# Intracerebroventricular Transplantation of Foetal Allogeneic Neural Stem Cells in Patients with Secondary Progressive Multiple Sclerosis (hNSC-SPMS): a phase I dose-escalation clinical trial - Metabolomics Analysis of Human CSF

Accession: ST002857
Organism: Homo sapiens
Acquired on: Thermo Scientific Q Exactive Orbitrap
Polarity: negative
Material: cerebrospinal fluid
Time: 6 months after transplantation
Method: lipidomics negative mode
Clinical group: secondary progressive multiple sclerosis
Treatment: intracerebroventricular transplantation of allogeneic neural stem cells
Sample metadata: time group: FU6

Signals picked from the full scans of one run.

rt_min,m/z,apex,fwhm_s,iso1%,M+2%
1.28,126.9036,1.0e4,10,-,-
1.29,358.0139,1.2e4,2,-,-
1.29,245.1295,1.2e4,4,-,-
1.29,214.1086,1.1e4,6,-,-
1.30,154.0863,5.9e4,55,-,-
1.30,377.9853,1.7e4,7,-,-
1.30,184.1167,1.5e4,4,-,-
1.30,238.1445,1.4e4,4,-,-
1.30,143.0814,1.3e4,9,-,-
1.30,595.1000,1.2e4,9,-,-
1.30,209.0672,1.1e4,8,-,-
1.30,148.0757,5.8e4,34,-,-
1.30,193.0977,5.7e4,102,-,-
1.30,229.1094,2.5e4,11,-,-
1.30,263.1401,1.6e4,8,-,-
1.30,157.0608,1.5e4,14,-,-
1.30,268.1666,1.5e4,11,-,-
1.30,175.1333,1.1e4,4,-,-
1.31,206.1293,2.1e4,60,-,-
1.31,238.9899,1.7e4,11,-,-
1.31,194.0815,1.5e4,8,-,-
1.31,155.0702,1.4e4,3,-,-
1.31,189.9784,1.2e4,5,-,-
1.31,191.1281,1.1e4,4,-,-
1.32,158.9745,9.3e4,5,-,-
1.32,163.0867,8.2e4,65,-,-
1.32,235.9784,1.9e4,9,-,-
1.32,240.1356,1.8e4,12,-,-
1.32,276.1714,1.6e4,3,-,-
1.32,462.1376,1.4e4,5,-,-
1.32,187.1079,1.2e4,12,-,-
1.32,126.9999,1.1e4,8,-,-
1.32,448.1374,2.1e4,4,-,-
1.32,403.0530,1.6e4,8,-,-
1.32,305.0312,1.5e4,5,-,-
1.32,374.9919,1.3e4,10,-,-
1.32,142.0497,1.2e4,10,-,-
1.32,217.0987,1.0e4,3,-,-
1.32,130.0649,6.9e3,4,-,-
1.33,218.0061,8.8e4,119,-,-
1.33,146.9649,6.1e4,27,-,-
1.33,143.1066,4.0e4,7,-,-
1.33,174.9916,3.8e4,70,-,-
1.33,227.1651,2.9e4,108,-,-
1.33,160.9345,1.8e4,8,-,-
1.33,270.2151,1.5e4,11,-,-
1.33,282.9946,1.4e4,10,-,-
1.33,499.0903,1.3e4,11,-,-
1.33,146.0235,1.2e4,11,-,-
1.33,168.0849,1.1e4,2,-,-
1.33,137.0708,1.0e5,2,-,-
1.33,140.0705,9.5e4,5,13,-
1.33,223.3790,9.2e4,2,-,-
1.33,149.0709,7.8e4,2,-,-
1.33,228.1237,2.6e4,23,-,-
1.33,165.0772,1.9e4,7,-,-
1.33,241.1190,1.7e4,8,-,-
1.33,277.1666,1.7e4,4,-,-
1.33,473.2183,1.6e4,3,-,-
1.33,301.1441,1.6e4,11,-,-
1.33,158.0351,1.5e4,12,-,-
1.33,148.0868,1.2e4,8,-,-
1.33,138.0911,1.0e4,6,-,-
1.33,172.1414,9.5e3,5,-,-
1.33,129.0908,7.6e3,7,-,-
1.34,447.1341,7.3e4,4,-,-
1.34,165.1024,3.5e4,60,-,-
1.34,201.0615,2.5e4,16,-,-
1.34,170.0926,1.7e4,6,-,-
1.34,231.1343,1.6e4,59,-,-
1.34,184.1083,1.5e4,57,-,-
1.34,145.0507,1.1e4,6,-,-
1.35,150.0662,9.7e4,2,-,-
1.35,150.0079,6.5e4,11,-,-
1.35,241.1808,3.9e4,10,-,-
1.35,253.2168,2.9e4,4,-,-
1.35,308.1617,2.3e4,10,-,-
1.35,191.1182,1.8e4,10,-,-
1.35,174.0009,1.8e4,4,-,-
1.35,351.0344,1.3e4,2,-,-
1.35,189.0665,1.1e4,5,-,-
1.35,136.0756,9.1e3,5,-,-
1.35,169.0974,6.4e4,69,-,-
1.35,221.1291,5.2e4,121,-,-
1.35,161.0711,4.6e4,58,-,-
1.35,223.1330,3.9e4,4,-,-
1.35,218.0936,1.8e4,16,-,-
1.35,267.1355,1.7e4,16,-,-
1.35,400.9447,1.3e4,5,-,-
1.35,179.0557,1.0e4,6,-,-
1.35,155.0898,9.9e3,2,-,-
1.35,142.0399,9.6e3,11,-,-
1.35,172.0510,6.2e3,4,-,-
1.36,223.1217,5.9e4,4,-,-
1.36,248.0793,5.1e4,18,-,-
1.36,332.0524,3.1e4,7,-,-
1.36,265.1557,2.5e4,24,-,-
1.36,208.9759,1.8e4,5,-,-
1.36,292.1671,1.3e4,5,-,-
1.37,150.0662,1.0e5,3,-,-
1.37,343.0371,6.8e4,56,34,-
1.37,148.0757,5.2e4,3,-,-
1.37,281.1872,1.6e4,17,-,-
1.37,175.1332,1.5e4,4,-,-
1.37,162.0186,1.3e4,7,-,-
1.37,154.9461,1.2e4,6,-,-
1.37,226.9868,7.4e4,6,-,-
1.37,377.0581,4.4e4,4,-,-
1.37,242.1395,2.3e4,15,-,-
1.37,333.0495,2.1e4,5,-,-
1.37,376.9877,1.7e4,12,-,-
1.37,169.0610,1.6e4,60,-,-
1.37,155.1066,8.6e3,3,-,-
1.38,157.0347,3.8e4,78,-,-
1.38,274.1564,2.3e4,60,-,-
1.38,224.1283,2.2e4,6,-,-
1.38,399.0399,1.6e4,5,-,-
1.38,508.1203,1.1e4,3,-,-
1.38,194.1296,1.0e4,5,-,-
1.38,187.0974,8.8e3,3,-,-
1.39,171.1382,5.9e4,64,-,-
1.39,374.9918,1.6e4,3,-,-
1.39,320.0335,1.6e4,3,-,-
1.39,249.1238,1.5e4,4,-,-
1.39,166.0832,1.2e4,7,-,-
1.39,165.0852,1.1e4,8,-,-
1.39,155.0702,8.2e3,3,-,-
1.39,188.0093,7.5e3,4,-,-
1.40,143.0451,6.9e4,13,-,-
1.40,301.0057,2.7e4,5,-,-
1.40,264.1716,2.5e4,6,-,-
1.40,202.1077,1.8e4,24,-,-
1.40,167.1180,1.5e4,59,-,-
1.40,214.0977,1.3e4,3,-,-
1.40,377.9851,1.2e4,4,-,-
1.40,135.0440,1.1e4,8,-,-
1.40,131.0348,8.0e3,3,-,-
1.41,137.0708,9.7e4,7,-,-
1.41,149.0709,7.6e4,50,-,-
1.41,151.0865,4.7e4,4,-,-
1.41,497.1673,3.3e4,20,-,-
1.41,351.0344,1.9e4,3,-,-
1.41,284.1701,1.5e4,3,-,-
1.41,160.0871,1.1e4,6,-,-
1.41,341.2078,1.4e4,4,-,-
1.41,178.0867,1.2e4,4,-,-
1.41,178.0611,1.1e4,7,-,-
1.41,151.0122,7.1e3,3,-,-
1.42,190.9852,1.4e4,7,-,-
1.42,200.7261,1.4e4,3,-,-
1.42,154.0610,1.0e4,9,-,-
1.42,157.1224,5.5e4,6,-,-
1.42,224.6765,2.8e4,4,-,-
1.42,173.0921,1.5e4,5,-,-
1.42,202.1438,1.3e4,4,-,-
1.42,129.0544,1.0e4,5,-,-
1.43,238.6782,8.1e4,3,-,-
1.43,128.0339,1.1e4,7,-,-
1.44,223.6771,9.1e4,6,-,-
1.44,224.6711,5.3e4,7,-,-
1.44,401.3025,2.8e4,5,-,-
1.44,173.1175,1.8e4,21,-,-
1.44,142.0862,1.4e4,24,-,-
1.45,261.0417,8.0e4,6,-,-
1.45,300.0440,4.3e4,7,-,-
1.45,150.0114,3.3e4,6,-,-
1.45,192.9803,2.9e4,3,-,-
1.45,459.2031,2.1e4,5,-,-
1.46,335.5703,9.8e4,6,-,-
1.46,283.0855,9.3e4,8,-,-
1.46,209.0303,7.8e4,6,-,-
1.46,195.1134,7.4e4,113,-,-
1.46,209.1289,7.0e4,125,-,-
1.46,243.0354,6.5e4,6,-,-
1.46,210.1241,5.4e4,8,-,-
1.46,381.0713,4.9e4,3,-,-
1.46,446.0852,4.1e4,5,-,-
1.46,211.1447,3.8e4,119,-,-
1.46,162.8924,3.6e4,11,-,-
1.46,395.2440,3.0e4,5,-,-
1.46,430.6849,2.9e4,6,-,-
1.46,159.0139,2.7e4,59,-,-
1.46,267.1715,2.6e4,14,-,-
1.47,321.0620,1.1e5,5,-,-
1.47,206.9959,8.6e4,3,-,-
1.47,221.0484,7.5e4,6,-,-
1.47,269.1510,6.2e4,116,-,-
1.47,151.0866,4.8e4,47,-,-
1.47,191.9831,4.3e4,75,-,-
1.47,255.1346,3.9e4,14,-,-
1.47,192.9805,3.1e4,3,-,-
1.47,211.1333,2.5e4,24,-,-
1.47,583.2565,2.5e4,2,-,-
1.47,214.1443,2.4e4,6,-,-
1.47,138.0661,2.1e4,5,-,-
1.47,160.0970,1.5e4,60,-,-
1.47,127.0500,1.4e4,39,-,-
1.47,242.0384,5.9e4,6,-,-
1.47,355.0005,5.2e4,3,-,-
1.47,224.1402,5.1e4,28,-,-
1.47,355.9984,4.5e4,6,-,-
1.47,222.3179,4.3e4,4,-,-
1.47,232.1092,3.4e4,11,-,-
1.47,219.0075,2.4e4,15,-,-
1.47,168.0017,2.2e4,7,-,-
1.47,185.0924,1.9e4,105,-,-
1.47,156.1019,1.9e4,58,-,-
1.48,203.0289,5.2e4,30,-,-
1.48,202.9870,5.2e4,107,-,-
1.48,180.1131,2.1e4,4,-,-
1.48,126.0547,2.1e4,5,-,-
1.48,154.0497,2.0e4,4,-,-
1.49,222.9370,8.7e4,3,-,-
1.49,206.9960,6.5e4,2,-,-
1.49,202.0288,6.1e4,10,-,-
1.49,194.0814,2.1e4,5,-,-
1.49,198.1239,1.9e4,15,-,-
1.49,174.9537,1.4e4,17,-,-
1.49,178.0864,1.1e4,3,-,-
1.50,270.1464,2.8e4,9,-,-
1.50,140.0817,1.4e4,18,-,-
1.50,126.9999,9.4e3,3,-,-
1.51,158.9744,1.0e5,3,-,-
1.51,140.0705,8.3e4,6,-,-
1.51,204.0259,3.1e4,42,-,-
1.51,228.1237,2.4e4,43,-,-
1.51,365.0318,2.4e4,4,-,-
1.51,196.0972,2.3e4,11,-,-
1.51,377.9855,2.1e4,19,-,-
1.51,189.0774,1.8e4,22,-,-
1.51,159.1015,1.4e4,6,-,-
1.51,200.0822,1.3e4,22,-,-
1.51,238.6775,9.3e4,3,-,-
1.51,137.0709,9.1e4,47,-,-
1.51,239.1401,4.3e4,16,-,-
1.51,189.1024,2.6e4,14,-,-
1.51,267.1356,2.3e4,5,-,-
1.51,145.0759,1.5e4,24,-,-
1.51,306.1821,1.5e4,9,-,-
1.51,159.0662,1.3e4,3,-,-
1.51,131.0351,9.4e3,5,-,-
1.51,154.1057,9.1e3,3,-,-
1.52,236.9918,8.6e4,75,-,-
1.52,333.1384,1.8e4,5,-,-
1.52,135.0439,1.8e4,3,-,-
1.52,215.0928,1.7e4,5,-,-
1.52,184.1082,1.4e4,6,-,-
1.52,128.0340,8.0e3,2,-,-
1.53,216.1137,2.2e4,10,-,-
1.53,183.0767,2.1e4,12,-,-
1.53,241.1193,1.7e4,10,-,-
1.53,184.1167,9.6e3,4,-,-
1.53,198.1130,3.2e4,109,-,-
1.54,162.0663,2.4e4,42,-,-
1.54,191.0931,2.1e4,21,-,-
1.54,238.9898,2.0e4,5,-,-
1.54,156.0656,1.5e4,29,-,-
1.54,189.0064,1.4e4,12,-,-
1.54,142.0191,1.2e4,23,-,-
1.54,170.0926,1.1e4,2,-,-
1.55,177.0661,1.9e4,28,-,-
1.55,201.1030,1.1e4,2,-,-
1.55,189.1239,9.6e3,5,-,-
1.55,130.0860,8.2e3,3,-,-
1.55,187.0091,7.7e4,93,-,-
1.55,169.0973,5.4e4,58,-,-
1.55,267.1441,1.8e4,3,-,-
1.55,249.1354,1.7e4,20,-,-
1.55,289.1668,1.2e4,27,-,-
1.55,498.0933,9.8e3,4,-,-
1.56,144.0555,1.7e4,20,-,-
1.56,302.0228,1.7e4,5,-,-
1.56,361.0449,1.6e4,5,-,-
1.56,155.0702,9.2e3,3,-,-
1.56,241.1095,8.3e3,3,-,-
1.56,175.0615,8.3e3,3,-,-
1.57,359.0477,8.9e4,6,-,-
1.57,344.0388,2.2e4,27,-,-
1.57,255.1716,1.5e4,25,-,-
1.57,278.1511,1.5e4,25,-,-
1.57,524.1356,1.1e4,14,-,-
1.57,189.9787,1.1e4,8,-,-
1.57,134.0348,1.1e4,11,-,-
1.57,303.0218,1.0e4,6,-,-
1.57,157.0508,8.7e3,5,-,-
1.57,287.1613,7.3e3,3,-,-
1.57,171.0191,1.2e4,9,-,-
1.57,160.9345,1.1e4,12,-,-
1.57,198.0764,9.9e3,5,-,-
1.57,229.1438,7.3e3,5,-,-
1.58,226.0065,5.3e4,7,-,-
1.58,478.2527,1.8e4,9,-,-
1.58,204.9034,1.1e4,3,-,-
1.58,185.0813,1.1e4,3,-,-
1.58,138.0742,9.7e3,9,-,-
1.58,176.9801,8.8e3,5,-,-
1.58,466.1113,8.5e3,7,-,-
1.59,217.0751,1.0e4,8,-,-
1.59,203.1184,9.8e3,4,-,-
1.59,146.0811,9.5e3,8,-,-
1.59,243.1715,9.2e3,4,-,-
1.60,126.0547,1.4e4,23,-,-
1.60,218.1294,1.2e4,16,-,-
1.60,282.1826,1.1e4,25,-,-
1.60,237.1437,8.4e3,4,-,-
1.60,232.1091,1.8e4,27,-,-
1.60,253.1196,1.2e4,6,-,-
1.60,208.0972,1.1e4,9,-,-
1.60,265.1673,8.9e3,7,-,-
1.61,153.1023,7.0e4,57,-,-
1.61,175.1332,9.0e3,12,-,-
1.62,237.9926,1.5e4,6,-,-
1.62,320.1980,9.3e3,6,-,-
1.62,232.1555,9.1e3,4,-,-
1.63,225.1603,2.2e4,41,-,-
1.63,231.1247,1.5e4,26,-,-
1.63,243.1249,1.3e4,16,-,-
1.63,202.1442,1.2e4,18,-,-
1.63,295.1664,1.0e4,5,-,-
1.63,285.0267,9.0e3,7,-,-
1.63,258.1245,7.2e3,3,-,-
1.63,172.1415,6.8e3,3,-,-
1.63,307.1915,3.9e4,4,-,-
1.63,322.1774,1.6e4,27,-,-
1.63,262.2027,9.9e3,9,-,-
1.63,217.0981,8.8e3,4,-,-
1.64,184.0095,1.4e4,11,-,-
1.64,273.1360,1.4e4,19,-,-
1.64,214.0982,1.3e4,15,-,-
1.64,261.1455,1.1e4,15,-,-
1.65,169.0161,9.1e3,4,-,-
1.65,317.9766,7.9e3,4,-,-
1.66,259.1199,1.5e4,10,-,-
1.66,345.0685,1.2e4,3,-,-
1.66,191.1282,8.0e3,6,-,-
1.66,174.1127,1.8e4,42,-,-
1.66,301.1671,1.2e4,22,-,-
1.66,143.0814,1.1e4,10,-,-
1.66,130.0861,9.9e3,6,-,-
1.67,595.1011,1.2e4,8,-,-
1.67,284.9913,1.2e4,7,-,-
1.67,231.0900,1.1e4,11,-,-
1.67,671.0998,8.5e3,7,-,-
1.67,143.9902,7.3e3,4,-,-
1.68,309.1745,1.1e5,4,-,-
1.68,395.0689,7.9e4,4,37,26
1.68,135.0470,6.0e4,2,17,-
1.68,301.0408,5.6e4,5,-,-
1.68,220.9954,2.9e4,43,-,-
1.68,294.1825,1.6e4,14,-,-
1.68,292.1672,1.2e4,4,-,-
1.68,231.1431,1.2e4,11,-,-
1.68,416.0196,1.2e4,7,-,-
1.68,429.0192,1.1e4,2,-,-
1.68,185.1287,1.0e4,14,-,-
1.68,237.1608,7.9e3,8,-,-
1.68,214.1084,7.5e3,2,-,-
1.68,159.9444,5.4e4,5,-,-
1.68,317.0544,4.2e4,19,-,-
1.68,179.9037,4.0e4,5,-,-
1.68,173.0243,3.9e4,4,-,-
1.68,349.0555,3.2e4,4,-,-
1.68,430.0173,2.2e4,3,-,-
1.68,312.4998,2.1e4,4,-,-
1.68,351.0521,1.6e4,5,-,-
1.68,272.1505,1.6e4,27,-,-
1.68,182.1177,1.2e4,28,-,-
1.68,270.1544,1.1e4,7,-,-
1.68,184.1083,1.1e4,4,-,-
1.68,158.8575,1.0e4,4,-,-
1.68,257.1868,9.4e3,3,-,-
1.68,178.5018,9.0e3,2,-,-
1.68,208.1165,8.6e3,4,-,-
1.68,389.2911,8.6e3,7,-,-
1.68,133.0759,8.6e3,2,-,-
1.69,332.0521,5.3e4,5,-,-
1.69,333.0490,3.3e4,5,-,-
1.69,360.0167,1.2e4,20,-,-
1.70,279.1637,8.2e4,5,-,-
1.70,252.1351,1.5e4,28,-,-
1.70,271.9408,1.1e4,18,-,-
1.70,169.0859,1.1e4,15,-,-
1.70,245.1507,1.7e4,27,-,-
1.70,241.0025,1.2e4,5,-,-
1.70,509.1187,8.6e3,4,-,-
1.70,301.1770,8.2e3,7,-,-
1.71,525.2495,6.5e4,16,-,-
1.71,263.1401,1.2e4,14,-,-
1.71,278.1879,1.1e4,16,-,-
1.72,393.9630,1.1e4,4,-,-
1.72,271.1662,9.6e3,9,-,-
1.73,353.2004,7.0e4,4,26,-
1.73,284.0305,1.1e4,5,-,-
1.73,286.2029,9.1e3,10,-,-
1.73,229.1440,9.0e3,7,-,-
1.73,305.0231,8.7e3,4,-,-
1.73,287.9943,6.8e3,4,-,-
1.73,459.2030,2.7e4,5,-,-
1.73,526.2527,2.1e4,13,-,-
1.73,237.0436,1.9e4,16,-,-
